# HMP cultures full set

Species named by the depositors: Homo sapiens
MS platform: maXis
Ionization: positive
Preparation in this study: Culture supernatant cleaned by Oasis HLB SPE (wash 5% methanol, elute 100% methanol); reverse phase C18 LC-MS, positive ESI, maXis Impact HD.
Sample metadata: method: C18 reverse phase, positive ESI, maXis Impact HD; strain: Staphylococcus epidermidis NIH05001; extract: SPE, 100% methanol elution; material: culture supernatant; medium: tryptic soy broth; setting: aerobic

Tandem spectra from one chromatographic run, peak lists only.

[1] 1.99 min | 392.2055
84.0759|19
86.0932|23
110.0691|8
120.0784|49
129.1036|14
147.0794|8
169.1001|16
173.0963|33
217.1345|22
226.1223|8
244.1338|20
245.1204|100
246.1242|8
320.1694|9

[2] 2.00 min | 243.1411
84.0404|34
85.0423|4
86.0925|51
110.0689|3
120.0785|4
129.0643|8
130.0481|9
141.0659|4
197.1326|100
198.1330|12
217.1494|2
225.1304|80
226.1343|6
243.1421|10

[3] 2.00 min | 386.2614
86.0920|25
101.0681|19
110.0691|64
155.0945|27
169.1360|20
183.1523|28
197.1333|30
217.1246|31
266.1334|30
286.1855|100
314.6616|93
315.1649|27
363.1910|54
363.6902|17

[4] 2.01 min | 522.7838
84.0762|14
86.0922|71
129.1022|18
148.0623|24
185.0965|13
235.0987|21
242.1573|22
314.1446|12
332.1572|100
333.1599|13
356.2008|17
391.7361|12
472.2579|19
522.7850|25

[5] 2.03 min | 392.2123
84.0403|14
84.0768|57
86.0924|40
102.0517|13
110.0701|8
120.0790|45
129.1022|31
173.0935|28
174.0993|8
199.1142|9
217.1261|37
244.1369|31
245.1216|100
246.1299|11

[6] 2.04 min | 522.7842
84.0758|11
86.0922|65
129.1018|17
131.1177|14
148.0615|23
185.0959|16
235.0992|24
242.1580|21
332.1571|100
333.1599|16
356.2017|16
391.7388|11
472.2578|19
522.7852|23

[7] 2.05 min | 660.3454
86.0934|14
133.0618|18
147.0771|12
157.0987|20
171.1184|11
216.1026|12
244.1002|10
258.1184|12
259.1039|15
276.1324|10
490.2372|15
657.3527|64
658.3654|21
660.3443|100

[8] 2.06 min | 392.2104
84.0768|47
86.0931|27
102.0518|10
120.0798|66
129.1019|29
130.0492|9
133.0602|7
150.0596|9
173.0968|27
191.1221|8
217.1299|29
244.1393|14
245.1214|100
246.1268|8

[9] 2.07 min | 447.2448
86.0920|37
102.0519|8
104.0507|26
147.0774|19
183.1534|27
201.1108|23
211.1501|19
219.1409|16
229.1076|36
316.1980|72
317.2019|8
342.1967|47
343.2025|12
447.2448|100

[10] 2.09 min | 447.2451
86.0927|32
102.0524|9
104.0505|23
147.0778|14
183.1532|18
201.1114|18
211.1498|19
219.1411|13
229.1079|38
316.1986|67
317.2021|9
342.1985|42
343.2013|7
447.2457|100

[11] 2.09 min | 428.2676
86.0922|28
141.1395|14
147.0766|15
155.1216|16
169.1361|21
197.1333|80
198.1374|10
232.1364|9
244.1372|100
245.1418|12
268.2136|10
296.2101|24
330.2170|13
428.2658|13

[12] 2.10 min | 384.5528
84.0402|12
86.0925|10
101.0684|16
110.0695|40
155.0953|17
217.1247|27
259.1443|16
266.1345|23
296.1709|18
314.1842|9
314.6634|100
315.1649|30
363.1918|57
363.6933|18

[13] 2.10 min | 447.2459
86.0926|38
102.0525|9
104.0510|29
147.0780|14
181.1020|8
183.1534|31
201.1112|20
211.1499|23
219.1396|12
229.1081|36
316.1989|74
317.2027|8
342.1978|49
447.2448|100

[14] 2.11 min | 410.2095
84.0384|4
84.0764|5
86.0922|20
110.0700|7
116.0690|5
136.0766|13
156.1038|9
165.0600|6
182.0856|18
201.1290|100
202.1331|7
213.1294|43
214.1313|5
229.1261|15

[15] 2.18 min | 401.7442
84.0769|40
86.0928|13
129.1016|27
130.0496|12
136.0768|40
147.0786|26
181.1382|7
197.1337|14
227.1118|13
244.1383|100
261.1337|11
281.2108|7
299.2195|22
396.2793|11

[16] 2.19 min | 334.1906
84.0405|5
84.0759|6
86.0926|10
110.0709|16
120.0789|16
129.1017|8
141.1038|32
146.0611|5
166.0879|6
169.1000|30
188.0768|8
263.1486|100
264.1523|11
334.1897|23

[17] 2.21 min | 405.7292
84.0769|9
86.0929|12
91.0511|8
119.0486|10
120.0803|17
129.1031|15
130.0504|6
136.0771|100
137.0812|7
147.0460|10
147.0784|13
181.1024|11
233.1737|10
244.1391|41

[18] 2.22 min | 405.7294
84.0772|12
86.0927|18
91.0507|10
120.0808|21
129.1034|17
130.0508|7
136.0768|100
137.0798|8
147.0463|12
147.0798|11
181.1038|15
233.1741|16
244.1386|40
405.7313|7

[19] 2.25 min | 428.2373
84.0405|20
86.0931|21
101.0693|26
110.0706|57
155.0967|16
166.0649|16
217.1266|55
266.1361|18
269.1183|53
296.1735|23
314.1861|21
380.1895|100
380.6913|39
397.1842|20

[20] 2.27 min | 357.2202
84.0390|57
84.0747|54
86.0905|100
102.0501|23
115.0826|23
129.0999|79
130.0469|22
132.1000|17
148.0596|58
183.1488|13
213.1494|16
226.1211|63
339.2074|25
342.2538|14

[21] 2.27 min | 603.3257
86.0907|9
129.1004|8
130.0459|7
136.0729|9
147.0760|17
169.1331|8
197.1289|9
217.1209|9
244.1327|61
245.1341|8
314.1771|10
332.1515|6
407.1997|11
603.3237|100

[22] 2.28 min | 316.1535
104.0424|17
112.0769|19
141.0934|6
157.1004|6
183.1140|18
188.0845|19
195.0666|6
200.1407|22
213.0779|14
227.1038|11
229.1450|32
255.0980|9
272.1248|100
273.1274|12

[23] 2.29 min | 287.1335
112.0708|18
113.0540|8
116.0540|100
117.0572|8
120.0645|20
127.0696|16
142.0801|32
155.0634|9
157.0869|5
169.0901|18
186.1154|30
197.0818|6
214.1082|70
215.1081|7

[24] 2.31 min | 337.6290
84.0245|9
130.0257|18
136.0508|14
143.0923|74
144.0952|6
147.0502|22
171.0841|16
227.0667|12
233.0924|19
234.0964|3
244.0915|100
245.0944|12
261.0838|15
268.1239|5

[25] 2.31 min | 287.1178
86.0770|5
112.0645|13
113.0486|5
116.0476|100
120.0579|17
127.0617|11
142.0724|38
155.0553|5
156.0664|5
169.0797|12
186.1041|20
197.0703|6
214.0961|64
215.0990|7

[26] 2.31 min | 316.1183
84.0239|31
84.0604|36
86.0767|25
104.0312|19
120.0567|28
129.0770|46
130.0252|25
183.1213|15
188.0634|21
200.1198|20
213.0525|20
229.1204|46
255.0704|20
272.0935|100

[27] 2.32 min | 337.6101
84.0197|8
115.0568|3
130.0183|19
136.0433|10
143.0842|73
144.0871|5
147.0422|20
171.0748|17
227.0554|10
233.0795|18
244.0780|100
245.0800|13
261.0680|13
268.1101|4

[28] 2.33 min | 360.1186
86.0715|5
116.0413|30
120.0510|27
217.0876|100
218.0902|13
245.0768|74
246.0801|10
247.0603|6
263.0843|33
264.0893|4
360.1191|20

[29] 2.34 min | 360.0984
86.0667|6
104.0195|3
116.0350|32
120.0438|26
121.0456|3
158.0736|4
217.0755|100
218.0773|9
229.0937|14
245.0629|64
246.0666|10
263.0698|28
264.0734|3
360.0981|20

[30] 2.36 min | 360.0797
86.0623|3
104.0137|18
116.0280|9
120.0375|8
181.0369|3
201.0405|10
217.0631|27
218.0662|3
229.0266|13
229.0808|100
230.0839|11
245.0501|17
263.0551|8
360.0811|36

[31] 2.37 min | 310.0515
84.0419|19
104.0076|87
105.0108|5
120.0307|20
129.0486|13
130.0322|13
147.0536|20
217.0509|16
226.0699|8
244.0734|100
245.0538|17
245.0736|14
251.0246|4
286.0593|10

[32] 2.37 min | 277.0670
84.0060|50
84.0425|27
86.0570|74
115.0387|13
129.9951|50
147.0182|23
169.0674|25
183.0784|32
190.0658|13
197.0525|24
211.0650|100
227.0146|35
244.0367|74
245.0409|13

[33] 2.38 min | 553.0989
86.0520|7
116.0148|7
120.0235|11
136.0125|14
147.0091|19
183.0678|13
211.0515|13
244.0233|100
245.0078|67
246.0097|8
283.0233|7
310.0795|7
343.0500|7
553.0985|74

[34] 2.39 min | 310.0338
84.0005|26
84.0369|32
86.0515|33
104.0020|82
110.0184|10
120.0244|29
129.0400|19
129.9889|15
147.0445|13
155.0464|10
217.0373|19
244.0600|100
245.0651|12
251.0134|17

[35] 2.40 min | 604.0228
116.0133|8
136.0092|32
169.0530|27
197.0372|11
226.9974|17
229.0107|8
233.0219|14
261.0020|16
326.0225|9
360.0288|13
441.0329|10
489.0102|38
490.0154|11
604.0225|100

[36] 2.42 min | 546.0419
116.0120|16
136.0080|40
143.0475|14
183.0622|12
215.0385|38
233.0197|56
261.0023|83
268.0431|19
279.0049|12
286.0441|40
300.0531|18
376.0145|100
377.0176|22
385.0671|12

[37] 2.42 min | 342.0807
86.0493|8
183.0620|7
211.0444|11
229.0473|100
230.0498|11
342.0807|24

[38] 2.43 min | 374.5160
83.9983|9
84.0343|12
103.9987|12
120.0196|10
129.0375|10
147.0403|17
167.0010|71
185.0038|37
214.9833|14
217.0305|19
232.9859|39
244.0512|100
245.0352|10
245.0479|9

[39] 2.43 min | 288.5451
86.0495|24
95.0094|3
110.0144|100
111.0167|5
116.0113|66
117.0135|5
137.9983|3
161.0303|4
178.0484|24
206.0326|3
223.0506|36
224.0522|5
251.0334|40
252.0352|4

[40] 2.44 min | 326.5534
83.9978|7
86.0491|38
129.9843|15
147.0041|23
169.0518|23
185.0761|44
186.0786|5
191.0552|5
197.0348|16
213.0586|18
226.9958|15
244.0145|100
245.0179|12
310.0688|14

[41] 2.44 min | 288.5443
83.0137|3
86.0490|25
110.0143|100
111.0166|5
116.0110|75
117.0138|4
137.9966|4
161.0300|5
178.0481|23
179.0509|3
223.0500|38
224.0526|5
251.0324|48
252.0347|8

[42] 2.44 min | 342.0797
86.0490|13
183.0619|8
211.0450|12
229.0467|100
230.0500|10
342.0792|21

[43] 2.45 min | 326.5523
83.9980|8
86.0488|37
129.9840|15
147.0034|23
169.0517|22
185.0755|45
186.0780|5
191.0560|5
197.0341|17
213.0581|20
226.9951|17
244.0139|100
245.0155|11
310.0679|15

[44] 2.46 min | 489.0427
86.0491|17
116.0106|27
136.0073|75
183.0609|29
211.0429|62
212.0464|8
233.0181|36
261.0001|27
263.0147|32
279.0023|47
374.0326|50
375.0359|9
376.0118|37
489.0428|100

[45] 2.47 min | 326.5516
83.9974|9
86.0486|38
128.0414|21
129.9833|13
147.0023|23
169.0507|20
185.0753|39
197.0331|15
211.0428|5
213.0572|20
226.9935|19
244.0129|100
245.0159|11
310.0638|12

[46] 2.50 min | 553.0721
86.0483|7
166.9988|8
183.0594|6
184.0171|5
211.0418|8
211.9999|13
229.0439|31
230.0021|18
230.0472|5
309.0001|7
325.0322|16
343.0331|9
440.0403|17
553.0718|100

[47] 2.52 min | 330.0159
83.9965|11
102.0004|17
116.0094|11
120.0167|32
129.9838|11
143.0450|27
147.9859|18
169.0126|17
171.0276|24
194.0275|12
217.0280|56
226.9900|14
244.9961|100
268.0361|31

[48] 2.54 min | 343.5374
112.0270|13
120.0167|8
127.0204|9
142.0251|31
155.0033|7
156.0160|16
157.0287|6
169.0232|18
186.0429|13
197.0063|9
214.0246|35
229.0429|100
230.0452|11
311.0321|9

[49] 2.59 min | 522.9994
116.0081|24
120.0164|53
136.0040|53
217.0255|22
233.0127|31
245.0063|24
260.9941|58
261.9967|9
263.0089|44
264.0107|8
360.0145|29
407.9917|49
408.9934|12
522.9986|100

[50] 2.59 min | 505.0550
86.0465|6
136.0042|21
229.0406|100
230.0428|12
249.0364|11
277.0175|4

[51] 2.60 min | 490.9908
103.9955|34
116.0074|25
120.0161|67
181.0050|12
201.0042|21
217.0247|22
228.9858|37
229.0400|16
245.0066|36
263.0085|49
360.0146|38
375.9841|84
376.9869|18
490.9909|100

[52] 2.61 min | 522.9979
116.0079|23
120.0163|53
136.0041|56
217.0233|25
233.0121|32
245.0065|26
260.9939|59
261.9975|9
263.0085|42
264.0103|7
360.0154|32
407.9909|48
408.9928|14
522.9975|100

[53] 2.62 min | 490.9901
103.9950|36
116.0075|31
120.0159|67
181.0039|10
201.0043|26
217.0245|21
228.9857|39
229.0397|26
245.0054|23
263.0080|53
360.0130|34
375.9830|86
376.9865|17
490.9904|100

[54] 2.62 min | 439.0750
86.0466|54
116.0079|32
183.0557|52
185.0716|13
211.0377|100
212.0411|9
213.0521|38
229.0402|55
324.0680|64
325.0710|10
326.0456|48
326.0802|10
342.0697|13
439.0747|80

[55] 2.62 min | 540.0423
86.0470|21
141.0282|8
155.0389|14
183.0188|7
183.0557|15
200.0383|62
201.0395|6
211.0385|9
215.0306|100
216.0340|12
228.0200|19
308.0431|7
316.0279|6
409.0395|6

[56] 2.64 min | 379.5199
83.9950|23
101.9979|60
118.0218|100
120.0154|37
143.0428|70
171.0243|48
199.0065|30
217.0243|98
226.9883|63
229.0029|35
245.0054|77
268.0323|53
326.0105|17
344.0107|79

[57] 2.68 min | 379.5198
86.0470|30
101.9984|44
118.0210|92
120.0168|70
143.0417|66
171.0222|46
199.0067|22
217.0235|100
226.9869|43
229.0017|31
245.0051|58
268.0303|39
326.0064|30
344.0095|56

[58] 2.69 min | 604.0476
110.0109|35
136.0143|58
137.9933|29
163.9973|34
165.9752|100
183.0558|49
211.0378|41
229.0387|19
277.0274|38
279.0070|49
326.0459|70
489.0418|49
602.0668|69
604.0469|78

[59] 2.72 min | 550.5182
86.0473|6
136.0036|26
155.0002|19
183.0559|9
212.9789|10
217.0227|14
229.9973|100
231.0000|12
235.0255|15
245.0040|9
263.0061|9
326.0447|8
337.0565|12
365.0365|20

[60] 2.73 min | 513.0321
83.9946|6
86.0462|6
120.0155|15
125.9865|5
171.0607|27
195.0132|5
199.0427|16
217.0230|12
226.9890|7
244.9902|100
245.9931|14
292.0204|5
342.0110|11
455.0392|11

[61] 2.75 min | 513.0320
83.9951|7
86.0458|9
120.0157|14
171.0606|34
199.0426|16
217.0239|10
226.9885|11
229.0372|10
244.9903|100
245.9939|12
292.0186|7
342.0121|11
344.0113|10
455.0396|12

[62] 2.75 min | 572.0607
116.0072|26
120.0160|22
169.0460|34
187.0120|16
197.0279|65
217.0241|29
245.0045|20
279.0314|17
362.0269|13
376.0365|34
441.0329|10
473.0409|100
474.0443|27
572.0599|98

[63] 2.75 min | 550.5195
86.0465|65
120.0162|31
136.0044|37
154.9989|17
171.0235|17
183.0557|31
211.0375|20
215.0299|68
217.0239|21
229.0389|51
229.9979|100
230.9828|23
244.9967|19
326.0450|60

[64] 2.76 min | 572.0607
86.0467|23
116.0075|45
120.0155|34
125.9873|19
169.0461|35
187.0107|36
197.0289|58
217.0239|39
245.0054|30
376.0359|35
473.0427|100
474.0463|29
474.5096|24
572.0631|86

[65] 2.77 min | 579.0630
86.0461|18
110.0122|3
113.0090|2
116.0082|5
125.9857|3
183.0553|4
195.0112|3
226.0418|13
229.0393|38
230.0434|4
254.0228|10
326.0458|100
327.0484|21
351.0275|3

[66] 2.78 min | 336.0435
86.0465|50
98.0046|12
120.0160|100
121.0182|9
125.9875|11
132.0316|26
167.0322|7
171.0612|29
183.0376|20
195.0133|12
199.0436|17
217.0232|9
296.0497|12
314.0307|7

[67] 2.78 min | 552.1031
86.0462|18
98.0047|5
125.9872|4
183.0564|32
211.0367|35
212.0402|4
229.0399|100
230.0430|13
324.0675|28
325.0692|4
326.0471|4
342.0693|13
439.0750|9
552.1033|83

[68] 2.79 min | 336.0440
86.0465|48
98.0049|7
120.0160|100
121.0185|8
125.9875|10
132.0318|35
167.0325|7
171.0614|30
183.0377|25
195.0143|14
199.0433|17
294.0353|7
296.0507|15
314.0316|7

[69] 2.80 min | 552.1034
86.0469|18
98.0042|4
183.0567|30
184.0587|5
211.0379|33
215.0310|6
229.0402|100
230.0418|14
324.0678|24
325.0684|4
326.0449|8
342.0688|13
439.0746|6
552.1035|82

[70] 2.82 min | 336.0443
86.0461|40
98.0044|10
120.0163|100
121.0188|8
125.9875|9
132.0319|38
171.0611|27
183.0385|26
195.0131|10
199.0439|12
245.0053|8
294.0332|6
296.0505|12
314.0316|6

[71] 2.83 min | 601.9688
116.0080|59
120.0161|39
166.9958|38
217.0249|89
218.0283|13
229.0412|12
245.0062|49
339.9652|73
340.9675|13
360.0144|100
361.0172|21
458.9807|50
459.9825|14
486.9613|35

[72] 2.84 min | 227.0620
86.0475|18
98.0431|4
106.0059|5
115.0294|6
145.8575|6
146.0308|5
154.0821|13
164.0594|4
182.0188|9
182.0589|18
199.0792|20
206.9258|5
215.9203|6
227.0615|100

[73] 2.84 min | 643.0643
86.0462|16
116.0074|18
120.0167|13
127.0184|20
155.0013|19
183.0557|26
217.0222|14
229.0406|100
265.9825|14
326.0467|15
342.0703|50
379.0155|14
478.0281|16
643.0652|46

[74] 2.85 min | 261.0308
86.0466|19
91.0000|3
102.9970|5
105.0118|2
112.9734|5
114.0287|8
120.0159|100
121.0189|5
188.0494|12
189.0500|3
216.0309|14
233.0499|21
234.0529|5
261.0307|93

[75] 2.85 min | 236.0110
102.9965|5
103.9951|2
120.0160|100
121.0213|14
136.0082|2
166.0008|67
167.0038|11
187.9877|2
190.0257|4
236.0101|5

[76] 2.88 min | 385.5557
86.0471|51
120.0164|100
132.0330|31
154.0084|19
169.0472|12
171.0610|40
184.0473|41
197.0294|18
198.0356|15
199.0450|45
279.0303|12
296.0505|17
298.0654|16
342.0135|31

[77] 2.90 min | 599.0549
86.0471|34
116.0073|22
119.0183|18
120.0161|31
169.0483|21
197.0274|34
229.0423|42
229.9990|29
263.0105|21
360.0144|94
376.0335|22
412.0392|18
473.0445|100
474.0461|26

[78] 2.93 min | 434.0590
86.0464|64
120.0168|21
132.0320|41
169.0488|72
197.0298|100
229.0419|13
247.0431|19
279.0340|14
295.0425|22
296.0515|59
342.0081|16
393.0561|15
395.0738|81
396.0804|15

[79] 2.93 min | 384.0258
86.0463|34
120.0124|7
126.0300|8
134.9950|6
154.0066|7
167.0273|6
169.0464|10
215.0314|88
225.0840|6
239.0231|32
251.0333|7
267.0048|100
366.0134|7
384.0236|16

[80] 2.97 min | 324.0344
109.0168|4
121.0119|3
137.0000|18
150.0003|9
151.0105|3
151.0471|10
167.0344|2
177.9846|10
179.0274|51
180.0317|5
181.0413|4
207.0099|26
208.0121|2
324.0324|100

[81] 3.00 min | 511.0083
129.9969|54
131.0003|7
157.9797|3
215.0308|2
227.0059|90
228.0095|12
229.0414|17
254.9875|100
255.9895|16
282.9701|42
283.9716|6
379.9774|5
380.9783|2

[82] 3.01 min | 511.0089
86.0472|2
129.9971|41
157.9799|3
227.0058|60
228.0091|13
229.0421|19
244.9946|3
254.9885|100
255.9935|15
282.9695|44
283.9731|6
379.9778|8

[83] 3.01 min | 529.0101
129.9974|42
131.0019|6
155.0005|4
227.0062|77
228.0102|11
229.0426|43
230.0429|4
254.9881|100
255.9900|18
282.9701|68
283.9736|6
298.9597|4
379.9775|13
380.9794|4

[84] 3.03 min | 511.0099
86.0476|25
120.0169|28
129.9970|59
131.0016|10
227.0063|81
228.0090|21
229.0443|14
244.9933|19
250.9790|9
254.9883|100
255.9913|30
282.9698|61
283.9729|21
455.0595|9

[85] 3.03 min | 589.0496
86.0475|23
141.0291|10
150.9735|30
162.9678|20
200.0412|28
219.0031|20
229.0416|25
236.0231|43
264.0056|26
265.0092|12
326.0504|100
327.0545|18
514.6978|9
515.0267|13

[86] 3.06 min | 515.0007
116.0057|5
120.0182|7
129.9857|4
154.0448|6
217.0236|8
229.0356|4
244.9885|6
245.0127|4
263.0092|7
318.9727|14
366.0344|4
415.9799|37
416.9875|6
514.9994|100

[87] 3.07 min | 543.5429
86.0479|44
116.0092|100
119.9952|21
120.0176|23
169.0472|23
197.0332|17
217.0244|33
227.0054|16
229.0417|40
233.0247|33
245.0071|15
296.0512|24
410.0173|16
473.0496|50

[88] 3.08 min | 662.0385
86.0478|44
217.0285|25
229.0428|47
233.0186|35
245.0011|19
259.0550|45
260.9969|38
287.0411|34
376.0073|100
384.0417|18
519.0503|19
547.0281|19
658.9857|18
659.9874|18

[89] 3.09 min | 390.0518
86.0478|17
105.0120|7
119.0087|10
120.0184|15
130.0005|7
132.0132|45
143.0112|7
188.0507|100
189.0556|11
245.0434|14
273.0292|38
277.0207|88
278.0255|9
390.0517|61

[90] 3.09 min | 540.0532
86.0475|50
120.0178|60
132.0335|61
169.0498|73
197.0307|58
223.0344|30
251.0162|41
295.0454|42
296.0538|40
309.9924|39
342.0165|32
409.0084|54
473.0486|100
508.0335|40

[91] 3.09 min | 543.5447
86.0474|56
116.0090|46
120.0168|57
132.0336|37
169.0481|100
180.0122|41
197.0310|41
223.0337|48
229.0447|55
296.0536|46
342.0169|37
409.0071|40
473.0480|62
474.0512|46
